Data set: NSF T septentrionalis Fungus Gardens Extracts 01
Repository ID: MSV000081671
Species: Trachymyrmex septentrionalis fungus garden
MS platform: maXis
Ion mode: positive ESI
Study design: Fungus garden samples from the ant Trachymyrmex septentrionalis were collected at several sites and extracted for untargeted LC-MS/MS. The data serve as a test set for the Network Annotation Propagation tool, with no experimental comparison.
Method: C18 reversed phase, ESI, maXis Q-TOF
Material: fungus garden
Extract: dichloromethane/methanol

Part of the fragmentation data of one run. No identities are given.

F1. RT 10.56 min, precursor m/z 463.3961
186.030[4%] 189.157[4%] 191.179[8%] 217.193[4%] 219.209[7%] 231.219[6%]
234.237[5%] 235.240[5%] 275.274[10%] 277.285[5%] 285.224[4%] 291.315[4%]
296.202[10%] 311.298[4%] 341.327[5%] 410.376[5%] 413.417[5%] 460.366[6%]
460.445[5%] 460.484[8%] 461.381[62%] 463.400[100%]

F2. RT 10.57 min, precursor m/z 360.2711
200.138[1%] 204.083[1%] 214.050[1%] 223.204[1%] 253.189[1%] 311.186[1%]
312.227[1%] 313.192[1%] 358.306[1%] 358.339[1%] 360.272[100%]

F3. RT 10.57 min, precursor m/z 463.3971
179.004[5%] 186.132[5%] 187.114[5%] 189.168[6%] 202.124[5%] 206.197[7%]
207.208[7%] 218.198[5%] 219.208[4%] 225.172[5%] 247.254[5%] 296.201[22%]
296.245[4%] 303.308[5%] 317.320[4%] 386.388[5%] 411.401[6%] 413.410[11%]
415.428[5%] 445.378[5%] 461.380[37%] 463.397[100%]

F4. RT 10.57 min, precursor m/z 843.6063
233.114[3%] 277.213[3%] 308.299[4%] 329.331[3%] 358.365[3%] 393.191[3%]
453.316[3%] 478.416[3%] 548.274[4%] 597.449[3%] 671.459[5%] 705.610[4%]
731.488[5%] 761.592[5%] 762.608[5%] 763.632[3%] 783.588[18%] 784.589[10%]
785.583[5%] 841.425[3%] 841.586[6%] 843.606[100%]

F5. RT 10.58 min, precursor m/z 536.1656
168.021[7%] 223.062[7%] 225.041[10%] 239.100[8%] 240.232[18%] 281.047[27%]
282.053[21%] 282.275[20%] 283.030[6%] 299.060[100%] 300.063[19%] 301.055[10%]
336.326[7%] 344.978[10%] 345.974[7%] 353.357[6%] 359.029[10%] 373.270[6%]
384.321[7%] 415.037[22%] 488.321[6%] 534.434[10%]

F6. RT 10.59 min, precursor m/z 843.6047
190.130[2%] 209.085[2%] 249.223[2%] 310.279[2%] 315.225[3%] 323.158[3%]
339.107[5%] 349.190[4%] 364.168[2%] 417.277[2%] 589.480[6%] 731.486[4%]
732.472[3%] 761.613[4%] 763.616[5%] 783.578[12%] 784.601[7%] 785.599[5%]
841.498[3%] 841.603[5%] 841.693[3%] 843.606[100%]

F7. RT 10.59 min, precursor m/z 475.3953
176.157[10%] 177.161[7%] 201.164[8%] 208.110[8%] 219.209[7%] 228.144[7%]
231.116[8%] 245.145[7%] 247.239[7%] 287.288[9%] 315.184[8%] 315.306[9%]
341.318[9%] 346.324[7%] 355.339[7%] 423.396[11%] 427.435[9%] 472.386[12%]
473.304[8%] 473.383[51%] 473.486[13%] 475.393[100%]

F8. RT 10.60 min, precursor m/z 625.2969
183.179[7%] 223.171[8%] 257.140[7%] 257.223[14%] 280.265[9%] 307.280[7%]
308.287[27%] 309.298[10%] 322.305[7%] 324.283[7%] 439.196[14%] 440.202[9%]
458.310[76%] 459.315[21%] 460.297[15%] 495.261[100%] 496.263[35%] 497.269[8%]
551.326[48%] 552.327[9%] 622.523[10%] 623.464[50%]

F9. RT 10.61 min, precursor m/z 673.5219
177.089[84%] 178.087[6%] 193.118[53%] 249.144[6%] 265.177[46%] 266.177[7%]
281.211[4%] 282.281[3%] 308.292[6%] 317.289[3%] 337.236[100%] 338.235[15%]
339.239[4%] 353.284[5%] 362.347[4%] 425.320[17%] 497.380[28%] 498.387[6%]
653.514[3%] 670.505[7%] 671.495[6%] 671.615[3%]

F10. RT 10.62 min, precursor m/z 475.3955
189.169[12%] 196.130[7%] 217.192[7%] 222.144[7%] 224.148[40%] 234.224[7%]
244.117[6%] 266.191[11%] 270.226[6%] 273.255[7%] 283.235[6%] 284.297[10%]
301.071[6%] 308.259[7%] 309.251[15%] 345.354[7%] 366.377[6%] 456.413[6%]
472.364[6%] 472.442[6%] 473.388[32%] 475.396[100%]

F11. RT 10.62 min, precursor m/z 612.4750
199.160[13%] 230.159[12%] 272.018[27%] 284.233[13%] 308.301[12%] 310.313[36%]
311.310[39%] 338.330[12%] 347.271[14%] 362.245[12%] 362.341[42%] 443.255[26%]
444.261[16%] 502.412[13%] 593.372[32%] 594.381[17%] 609.413[13%] 609.476[25%]
609.541[16%] 610.393[16%] 610.459[100%] 610.581[16%]

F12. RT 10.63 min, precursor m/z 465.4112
169.986[9%] 173.127[9%] 176.149[8%] 191.178[17%] 219.205[10%] 224.210[9%]
233.221[16%] 259.212[9%] 288.275[9%] 302.289[8%] 312.258[9%] 344.341[10%]
367.795[12%] 378.376[9%] 413.410[18%] 416.423[13%] 433.341[11%] 446.394[8%]
462.366[27%] 463.303[11%] 463.397[61%] 465.413[100%]

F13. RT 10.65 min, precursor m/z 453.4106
190.121[12%] 193.192[17%] 201.157[12%] 206.121[14%] 217.194[12%] 246.038[12%]
249.256[13%] 254.195[12%] 255.185[14%] 259.208[10%] 268.214[11%] 284.286[15%]
341.268[12%] 382.341[11%] 400.396[11%] 407.410[13%] 426.413[12%] 433.249[11%]
434.401[11%] 450.388[14%] 451.397[100%] 453.414[87%]

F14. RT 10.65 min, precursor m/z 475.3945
178.157[6%] 191.137[7%] 195.112[6%] 195.212[7%] 203.181[7%] 215.181[6%]
222.124[6%] 240.232[10%] 246.233[7%] 251.149[7%] 259.238[12%] 275.169[7%]
284.288[6%] 285.295[8%] 300.283[6%] 307.269[6%] 369.365[6%] 425.419[8%]
426.417[13%] 473.330[12%] 473.378[68%] 475.395[100%]

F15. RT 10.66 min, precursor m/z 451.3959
183.110[8%] 191.128[10%] 191.182[8%] 203.143[15%] 234.192[8%] 237.138[12%]
262.262[9%] 266.178[9%] 275.286[10%] 283.119[12%] 283.212[10%] 285.254[7%]
285.303[8%] 344.337[8%] 357.353[7%] 401.418[9%] 448.352[9%] 448.398[11%]
448.470[16%] 449.205[7%] 449.383[27%] 451.394[100%]

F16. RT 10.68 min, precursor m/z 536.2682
181.096[18%] 189.164[18%] 193.102[24%] 195.118[19%] 199.964[39%] 219.229[13%]
221.147[15%] 233.225[18%] 242.185[14%] 261.220[38%] 263.256[17%] 268.209[15%]
280.262[31%] 282.280[58%] 295.210[100%] 297.199[15%] 364.360[86%] 365.362[38%]
533.432[13%] 533.498[15%] 534.411[15%] 534.441[15%]

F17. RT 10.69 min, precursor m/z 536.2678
171.995[13%] 199.960[14%] 209.132[12%] 219.216[14%] 221.133[12%] 253.196[17%]
255.255[14%] 261.229[21%] 277.196[14%] 279.231[31%] 282.278[68%] 283.257[21%]
295.209[100%] 308.296[18%] 313.228[14%] 364.356[60%] 365.361[31%] 369.290[21%]
394.426[16%] 516.325[14%] 518.435[24%] 534.514[18%]

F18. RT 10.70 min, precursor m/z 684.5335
200.130[3%] 243.215[3%] 259.238[7%] 260.248[4%] 264.177[4%] 276.223[3%]
285.224[4%] 335.215[3%] 354.258[3%] 382.310[4%] 384.321[11%] 386.339[4%]
403.285[3%] 405.130[5%] 467.122[3%] 517.292[3%] 545.297[5%] 649.437[4%]
681.500[4%] 682.535[3%] 682.584[5%] 684.535[100%]

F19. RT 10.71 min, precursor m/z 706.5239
362.338[9%] 366.135[3%] 383.311[3%] 418.262[8%] 438.279[5%] 446.342[3%]
474.317[10%] 474.381[14%] 482.277[8%] 530.370[8%] 531.383[5%] 548.393[6%]
563.490[4%] 585.507[3%] 594.400[35%] 595.402[10%] 637.477[6%] 703.490[6%]
703.515[7%] 704.504[6%] 704.542[10%] 706.526[100%]

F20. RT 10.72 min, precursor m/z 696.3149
212.065[4%] 257.222[3%] 300.296[4%] 332.966[7%] 335.316[5%] 343.122[3%]
360.690[4%] 362.341[100%] 363.342[39%] 418.258[5%] 471.190[3%] 529.325[34%]
530.337[10%] 531.338[6%] 552.427[3%] 592.469[4%] 594.540[3%] 676.588[4%]
693.531[3%] 693.567[5%] 694.434[4%] 694.556[5%]

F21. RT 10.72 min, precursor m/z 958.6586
205.125[9%] 222.227[8%] 351.140[7%] 367.137[7%] 407.182[14%] 415.162[12%]
444.254[8%] 473.391[8%] 563.230[33%] 564.225[34%] 565.248[10%] 620.293[26%]
622.305[9%] 675.356[11%] 676.358[10%] 677.373[14%] 731.414[7%] 732.419[21%]
733.420[16%] 824.395[12%] 897.628[10%] 958.655[100%]

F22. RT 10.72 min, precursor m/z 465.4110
167.996[13%] 178.166[18%] 190.121[17%] 197.135[12%] 206.179[7%] 225.053[8%]
233.225[13%] 263.053[9%] 265.163[13%] 277.292[11%] 297.263[8%] 313.260[18%]
321.269[8%] 382.213[15%] 413.426[10%] 414.420[20%] 422.432[10%] 447.472[17%]
448.461[11%] 449.392[10%] 463.398[59%] 465.409[100%]

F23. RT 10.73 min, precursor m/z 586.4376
169.056[11%] 226.100[8%] 306.128[6%] 308.287[7%] 324.206[7%] 342.214[6%]
397.265[5%] 418.249[40%] 419.259[14%] 420.371[6%] 430.525[5%] 472.959[5%]
473.063[9%] 474.312[100%] 475.311[39%] 476.319[7%] 478.390[6%] 530.370[38%]
530.423[5%] 531.375[13%] 583.486[5%] 586.437[12%]

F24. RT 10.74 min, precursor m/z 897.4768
179.144[10%] 351.250[8%] 396.415[10%] 415.170[16%] 501.410[11%] 527.302[8%]
563.228[100%] 564.229[75%] 565.246[11%] 600.497[8%] 613.476[10%] 614.497[8%]
619.291[60%] 620.288[23%] 621.296[13%] 675.352[50%] 676.353[21%] 677.361[14%]
678.380[8%] 711.292[12%] 731.399[10%] 893.735[7%]

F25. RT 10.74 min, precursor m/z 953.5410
406.193[8%] 415.175[14%] 416.189[12%] 471.231[13%] 472.252[8%] 563.228[100%]
564.227[34%] 565.228[11%] 619.292[77%] 620.292[39%] 621.291[13%] 675.350[66%]
676.363[33%] 677.354[8%] 711.273[13%] 712.295[7%] 731.415[60%] 732.407[14%]
732.457[14%] 733.418[14%] 734.427[7%] 767.347[8%]

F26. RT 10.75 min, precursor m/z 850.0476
170.094[3%] 260.169[3%] 355.068[5%] 362.163[3%] 396.421[31%] 397.418[8%]
451.397[10%] 452.401[5%] 453.410[24%] 454.400[4%] 456.428[3%] 727.562[4%]
807.999[100%] 808.999[16%]

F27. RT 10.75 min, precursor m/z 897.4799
277.218[14%] 396.422[15%] 415.183[9%] 416.174[7%] 472.237[9%] 500.390[6%]
501.405[9%] 503.416[6%] 563.227[100%] 564.230[43%] 565.235[8%] 599.504[16%]
602.512[7%] 613.476[12%] 619.291[69%] 620.296[19%] 675.350[55%] 676.345[19%]
712.307[8%] 731.421[8%] 732.421[10%] 895.721[8%]

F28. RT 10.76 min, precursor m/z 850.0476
219.118[8%] 317.324[8%] 341.010[9%] 352.176[10%] 357.072[8%] 362.156[11%]
380.167[9%] 396.420[100%] 397.419[46%] 451.396[38%] 452.405[20%] 453.408[47%]
454.419[20%] 455.422[22%] 456.417[12%] 712.594[7%] 788.577[7%] 807.999[93%]
809.016[17%] 846.611[7%] 846.777[7%] 847.655[11%]

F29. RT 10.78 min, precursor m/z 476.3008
167.995[100%] 169.991[10%] 177.151[7%] 199.155[13%] 203.174[7%] 204.076[7%]
223.148[15%] 227.067[8%] 239.177[8%] 247.151[7%] 263.273[9%] 268.220[13%]
344.344[7%] 351.254[10%] 396.422[7%] 411.404[8%] 427.427[18%] 444.360[8%]
473.449[8%] 474.385[21%] 474.502[13%] 476.302[27%]

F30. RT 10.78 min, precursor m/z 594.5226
197.096[11%] 254.158[9%] 256.261[9%] 284.298[91%] 285.297[29%] 286.257[23%]
287.258[14%] 293.265[11%] 300.283[10%] 308.300[13%] 310.309[33%] 328.072[10%]
338.341[11%] 356.291[11%] 362.340[31%] 376.316[14%] 440.320[11%] 524.482[100%]
525.483[43%] 591.422[9%] 592.520[50%] 594.517[31%]

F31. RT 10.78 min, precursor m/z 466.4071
173.095[22%] 200.108[28%] 202.067[18%] 206.200[26%] 213.126[25%] 226.101[28%]
231.194[20%] 276.270[18%] 291.303[34%] 300.053[28%] 305.319[18%] 317.315[30%]
329.316[21%] 340.368[44%] 345.356[30%] 373.391[21%] 396.417[100%] 415.180[22%]
415.417[35%] 463.394[33%] 464.395[79%] 466.408[61%]

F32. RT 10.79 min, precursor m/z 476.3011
167.994[100%] 168.992[34%] 169.986[9%] 199.151[8%] 205.101[8%] 219.210[9%]
229.198[14%] 233.228[11%] 261.255[16%] 273.253[11%] 284.258[11%] 285.213[9%]
285.259[9%] 291.300[9%] 355.325[8%] 401.320[10%] 427.426[11%] 456.418[9%]
473.380[10%] 474.399[12%] 474.496[12%] 476.298[33%]

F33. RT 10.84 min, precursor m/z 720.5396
221.140[3%] 278.136[5%] 307.259[6%] 390.260[4%] 392.293[4%] 436.267[5%]
452.306[5%] 496.287[16%] 497.287[6%] 548.392[5%] 549.397[3%] 550.296[4%]
564.423[6%] 566.420[5%] 577.517[4%] 608.417[45%] 609.419[24%] 610.431[5%]
660.524[4%] 717.541[7%] 718.562[10%] 720.540[100%]

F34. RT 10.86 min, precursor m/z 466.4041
165.070[24%] 212.141[22%] 221.230[21%] 231.172[21%] 239.052[33%] 245.192[24%]
260.218[22%] 262.258[24%] 273.244[27%] 276.276[21%] 335.215[21%] 341.295[35%]
348.367[26%] 382.406[38%] 383.328[23%] 386.337[25%] 408.430[23%] 463.376[66%]
464.323[21%] 464.380[24%] 464.423[41%] 466.408[100%]

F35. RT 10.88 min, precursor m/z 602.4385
189.167[25%] 196.199[18%] 203.176[24%] 237.021[25%] 241.104[19%] 259.231[19%]
326.316[25%] 346.276[21%] 348.296[100%] 362.337[20%] 383.215[26%] 401.137[20%]
402.209[18%] 417.020[23%] 437.214[21%] 449.456[20%] 451.412[30%] 475.230[30%]
487.336[23%] 545.495[18%] 557.316[21%] 600.429[21%]

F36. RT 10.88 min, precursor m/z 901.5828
339.113[4%] 350.267[3%] 374.284[4%] 375.282[4%] 497.185[3%] 555.368[3%]
563.264[26%] 564.264[8%] 575.503[6%] 590.252[3%] 622.283[16%] 623.284[56%]
624.283[30%] 625.254[3%] 625.295[4%] 832.545[3%] 887.556[3%] 897.754[5%]
898.700[3%] 899.598[4%] 899.678[3%] 901.582[100%]

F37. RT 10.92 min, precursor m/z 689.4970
239.058[4%] 240.050[6%] 241.067[4%] 330.276[6%] 439.200[4%] 453.209[5%]
465.250[3%] 557.278[6%] 565.346[10%] 566.337[3%] 575.509[3%] 577.370[24%]
578.376[6%] 579.394[4%] 591.362[7%] 592.362[7%] 669.408[16%] 670.409[9%]
686.556[4%] 686.607[4%] 687.558[6%] 689.497[100%]

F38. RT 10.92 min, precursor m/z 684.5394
195.062[19%] 221.043[32%] 239.056[100%] 240.055[14%] 257.064[27%] 308.293[22%]
309.294[19%] 327.077[13%] 384.329[19%] 439.200[22%] 479.231[13%] 543.268[21%]
565.349[33%] 591.358[29%] 592.358[19%] 616.523[14%] 669.410[79%] 670.404[34%]
681.503[27%] 682.514[25%] 682.566[24%] 684.535[28%]

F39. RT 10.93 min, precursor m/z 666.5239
174.136[47%] 255.214[32%] 257.223[40%] 308.292[94%] 309.287[40%] 327.086[34%]
332.289[33%] 344.262[52%] 353.083[42%] 362.342[68%] 363.345[46%] 364.352[53%]
365.356[56%] 380.364[43%] 381.358[37%] 453.219[36%] 479.235[56%] 557.279[41%]
565.345[73%] 591.352[48%] 663.498[33%] 666.523[100%]

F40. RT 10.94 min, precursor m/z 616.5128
169.987[40%] 175.016[64%] 201.035[54%] 209.138[44%] 221.220[41%] 231.205[44%]
233.154[40%] 243.205[50%] 283.214[40%] 311.297[38%] 351.259[42%] 362.341[41%]
390.314[44%] 400.288[39%] 446.227[40%] 446.411[40%] 550.496[37%] 555.384[49%]
613.446[100%] 613.518[52%] 614.341[38%] 614.454[54%]

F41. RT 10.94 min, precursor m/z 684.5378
221.043[68%] 222.048[17%] 239.056[81%] 240.059[19%] 241.070[68%] 257.062[20%]
308.291[25%] 384.329[50%] 385.320[15%] 386.336[17%] 439.204[25%] 453.221[18%]
479.235[19%] 543.252[17%] 565.346[51%] 591.369[20%] 592.362[22%] 616.533[26%]
669.407[100%] 670.412[24%] 681.497[27%] 682.517[18%]

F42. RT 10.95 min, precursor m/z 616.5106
189.169[48%] 191.141[38%] 193.100[33%] 201.031[61%] 220.168[92%] 231.078[42%]
257.091[58%] 322.243[46%] 362.346[35%] 363.352[34%] 388.171[41%] 429.352[33%]
457.379[43%] 477.388[42%] 489.362[49%] 496.314[34%] 557.450[52%] 612.579[41%]
613.469[71%] 613.516[39%] 614.495[100%] 614.574[45%]

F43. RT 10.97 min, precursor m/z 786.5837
184.075[5%] 244.125[1%] 246.150[2%] 279.080[1%] 281.101[1%] 282.105[2%]
297.121[1%] 300.115[1%] 309.284[1%] 336.141[2%] 337.151[2%] 343.205[4%]
344.206[2%] 442.299[2%] 442.326[1%] 672.449[2%] 674.452[7%] 675.459[1%]
699.556[2%] 783.581[4%] 784.567[20%] 786.585[100%]

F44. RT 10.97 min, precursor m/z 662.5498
173.134[14%] 185.135[8%] 255.213[18%] 256.212[8%] 265.157[6%] 282.280[8%]
309.278[10%] 343.207[7%] 344.208[12%] 360.322[10%] 362.343[33%] 363.345[13%]
364.357[100%] 365.364[16%] 380.352[83%] 381.354[48%] 382.364[7%] 418.249[6%]
659.555[7%] 660.469[15%] 660.545[10%] 662.555[7%]

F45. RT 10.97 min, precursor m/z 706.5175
226.074[2%] 280.263[4%] 308.294[4%] 323.250[2%] 334.311[3%] 362.342[8%]
363.350[3%] 377.286[2%] 394.288[2%] 406.308[5%] 407.309[3%] 408.255[2%]
424.317[3%] 562.484[4%] 575.507[2%] 576.372[2%] 576.509[4%] 638.427[2%]
643.484[4%] 703.510[9%] 704.521[6%] 706.517[100%]

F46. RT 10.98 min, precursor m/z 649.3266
238.181[10%] 280.261[14%] 308.295[26%] 310.306[10%] 313.195[10%] 331.241[12%]
334.315[11%] 343.198[11%] 350.355[11%] 358.215[11%] 362.341[13%] 364.366[10%]
412.305[14%] 426.319[14%] 455.355[10%] 468.327[32%] 482.335[23%] 483.345[100%]
484.356[19%] 647.419[10%] 647.471[17%] 647.562[16%]

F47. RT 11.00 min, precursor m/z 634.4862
190.128[17%] 193.127[17%] 207.138[34%] 209.132[22%] 257.092[18%] 257.229[100%]
258.228[55%] 279.078[22%] 308.303[27%] 317.244[67%] 334.307[56%] 335.148[19%]
336.325[22%] 350.302[22%] 362.345[23%] 364.361[30%] 410.252[45%] 497.272[20%]
631.478[51%] 631.533[46%] 632.499[56%] 632.544[59%]

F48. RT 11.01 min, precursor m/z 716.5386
191.143[73%] 215.047[100%] 263.248[31%] 264.266[33%] 265.263[24%] 271.107[59%]
282.282[28%] 283.279[31%] 300.286[37%] 362.340[28%] 365.146[41%] 573.479[24%]
678.647[49%] 696.651[50%] 697.650[25%] 698.649[20%] 713.383[22%] 713.547[22%]
713.583[23%] 713.611[20%] 714.581[34%] 716.539[78%]

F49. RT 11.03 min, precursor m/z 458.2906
167.995[41%] 168.994[13%] 179.990[7%] 180.178[7%] 189.139[9%] 200.055[8%]
208.018[19%] 220.023[9%] 234.039[18%] 248.060[24%] 297.245[7%] 300.053[7%]
325.281[8%] 331.304[9%] 346.163[100%] 347.169[12%] 348.156[8%] 418.403[6%]
438.151[7%] 456.417[19%] 456.451[39%] 458.292[93%]

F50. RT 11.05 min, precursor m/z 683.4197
195.063[6%] 221.043[11%] 223.059[3%] 239.055[27%] 240.058[4%] 241.073[9%]
259.237[4%] 295.118[5%] 308.292[11%] 378.334[3%] 384.326[15%] 385.329[6%]
386.340[3%] 453.214[5%] 479.236[3%] 495.257[3%] 550.313[3%] 557.279[5%]
605.371[3%] 607.385[4%] 681.507[3%] 683.419[100%]

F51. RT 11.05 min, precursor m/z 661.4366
207.037[7%] 265.152[8%] 280.262[10%] 343.204[11%] 362.341[45%] 364.357[44%]
365.361[14%] 376.246[6%] 419.266[7%] 437.184[6%] 493.248[30%] 494.261[13%]
495.256[7%] 549.310[82%] 550.315[34%] 551.319[6%] 605.373[100%] 606.375[34%]
607.380[12%] 659.475[6%] 659.514[7%] 661.437[40%]

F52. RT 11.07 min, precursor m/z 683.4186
221.044[10%] 239.053[25%] 259.239[11%] 308.297[17%] 309.291[5%] 327.077[4%]
354.092[5%] 364.360[5%] 384.325[31%] 385.327[8%] 431.141[6%] 453.214[15%]
479.239[7%] 557.276[10%] 579.358[7%] 605.371[10%] 607.379[7%] 663.443[4%]
680.535[4%] 681.438[6%] 681.530[5%] 683.420[100%]

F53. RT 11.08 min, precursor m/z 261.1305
172.087[13%] 184.098[14%] 187.118[9%] 210.881[17%] 261.130[100%]

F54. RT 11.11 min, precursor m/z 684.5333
257.225[7%] 259.241[31%] 260.244[7%] 308.293[9%] 384.325[100%] 385.330[28%]
386.332[5%]

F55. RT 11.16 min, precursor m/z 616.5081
180.095[21%] 183.069[20%] 239.093[23%] 240.098[21%] 268.992[31%] 282.049[20%]
285.009[29%] 287.011[41%] 288.003[21%] 300.069[31%] 301.077[24%] 303.016[22%]
357.065[89%] 358.072[64%] 359.071[34%] 374.349[20%] 421.997[37%] 600.518[33%]
613.471[37%] 614.446[26%] 614.498[30%] 616.506[100%]

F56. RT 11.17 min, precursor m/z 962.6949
175.147[5%] 247.105[5%] 281.255[4%] 284.297[4%] 307.262[17%] 308.268[6%]
308.292[5%] 309.274[5%] 338.089[4%] 351.286[5%] 446.392[4%] 492.423[4%]
577.241[7%] 605.370[5%] 727.552[4%] 958.607[4%] 958.778[5%] 959.688[21%]
960.169[7%] 960.676[28%] 961.162[17%] 962.698[100%]

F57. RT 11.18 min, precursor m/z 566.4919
175.015[59%] 175.122[11%] 176.017[11%] 178.069[17%] 189.163[11%] 190.176[17%]
206.107[13%] 231.075[100%] 255.205[11%] 286.173[12%] 301.244[11%] 332.308[16%]
334.308[22%] 400.291[12%] 401.336[11%] 402.399[13%] 404.383[11%] 485.446[15%]
523.394[14%] 563.496[28%] 564.493[21%] 564.529[15%]

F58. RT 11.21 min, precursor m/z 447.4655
178.103[2%] 203.172[2%] 231.031[2%] 266.278[2%] 283.117[3%] 283.246[2%]
283.314[4%] 285.975[2%] 296.808[2%] 329.340[2%] 363.371[5%] 364.367[4%]
365.386[12%] 368.382[3%] 389.241[2%] 413.387[2%] 431.203[2%] 444.397[2%]
444.443[2%] 445.312[2%] 445.462[11%] 447.466[100%]

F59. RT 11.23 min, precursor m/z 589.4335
211.149[6%] 283.261[22%] 283.355[6%] 297.299[7%] 306.288[8%] 309.121[31%]
327.221[11%] 358.305[7%] 366.367[6%] 386.159[10%] 393.209[10%] 423.411[7%]
449.277[100%] 450.279[21%] 493.411[7%] 531.446[6%] 533.375[8%] 538.463[6%]
540.509[6%] 587.447[33%] 587.493[14%] 589.433[98%]

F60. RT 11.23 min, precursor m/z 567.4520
175.015[25%] 175.041[16%] 176.025[7%] 231.078[100%] 283.275[8%] 287.142[8%]
288.145[7%] 293.219[8%] 334.307[10%] 372.262[7%] 381.358[7%] 385.280[12%]
409.346[7%] 430.352[8%] 468.419[7%] 504.412[7%] 525.428[10%] 526.444[8%]
527.428[11%] 529.446[7%] 564.504[19%] 565.492[7%]

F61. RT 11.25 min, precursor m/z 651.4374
255.157[4%] 259.238[4%] 265.161[3%] 283.173[14%] 283.263[34%] 284.276[3%]
284.295[3%] 308.295[7%] 309.291[4%] 354.242[3%] 473.403[3%] 481.327[3%]
537.291[6%] 538.320[3%] 539.318[3%] 594.359[4%] 635.415[6%] 648.534[6%]
649.340[3%] 649.539[6%] 649.637[3%] 651.437[100%]

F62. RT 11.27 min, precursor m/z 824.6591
307.263[100%] 308.264[18%]

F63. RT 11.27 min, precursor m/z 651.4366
167.984[4%] 207.125[4%] 257.223[5%] 283.175[13%] 283.261[46%] 284.263[13%]
292.297[4%] 308.293[9%] 309.296[4%] 313.314[4%] 362.333[4%] 394.301[4%]
487.278[4%] 509.289[6%] 635.412[8%] 636.432[8%] 648.433[4%] 648.524[8%]
649.434[6%] 649.478[4%] 649.511[4%] 651.435[100%]
